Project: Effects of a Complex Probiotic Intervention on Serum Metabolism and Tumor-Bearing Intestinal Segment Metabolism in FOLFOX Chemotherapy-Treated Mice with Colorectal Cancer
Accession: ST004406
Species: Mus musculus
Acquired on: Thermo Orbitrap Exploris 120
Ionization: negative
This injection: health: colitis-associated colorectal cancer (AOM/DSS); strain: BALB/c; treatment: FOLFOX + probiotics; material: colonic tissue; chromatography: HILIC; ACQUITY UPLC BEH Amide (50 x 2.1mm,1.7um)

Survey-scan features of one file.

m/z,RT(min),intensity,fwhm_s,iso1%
148.969,2.90,8.8e4,8,-
138.987,2.90,7.0e4,10,-
508.983,2.90,6.1e4,4,-
546.951,2.90,6.1e4,6,-
218.998,2.90,5.4e4,8,-
127.001,2.90,5.2e4,8,-
202.986,2.90,5.0e4,8,-
119.946,2.91,9.9e4,7,-
543.977,2.91,9.7e4,6,-
530.976,2.91,8.3e4,4,-
588.010,2.91,8.0e4,4,-
490.032,2.91,7.1e4,6,-
201.037,2.91,7.0e4,8,-
432.998,2.91,6.9e4,5,-
300.009,2.91,6.4e4,6,-
145.014,2.91,5.1e4,60,-
116.928,2.92,2.6e5,9,-
99.006,2.92,2.6e5,8,-
194.905,2.92,1.4e5,8,-
192.958,2.92,1.1e5,8,-
459.966,2.92,8.0e4,6,-
541.968,2.92,7.3e4,4,-
501.024,2.92,7.2e4,4,-
603.987,2.92,6.8e4,3,-
147.962,2.92,5.7e4,7,-
517.001,2.92,5.7e4,4,-
359.013,2.93,7.1e5,8,25
203.999,2.93,7.0e5,7,12
381.006,2.93,4.7e5,8,16
343.036,2.93,4.4e5,8,35
365.030,2.93,4.0e5,6,22
441.015,2.93,3.4e5,7,29
174.992,2.93,2.8e5,10,-
222.951,2.93,2.7e5,7,-
301.979,2.93,2.7e5,8,-
374.991,2.93,2.6e5,8,11
463.008,2.93,2.3e5,6,21
361.988,2.93,2.2e5,7,20
383.980,2.93,2.0e5,6,-
456.991,2.93,2.0e5,8,18
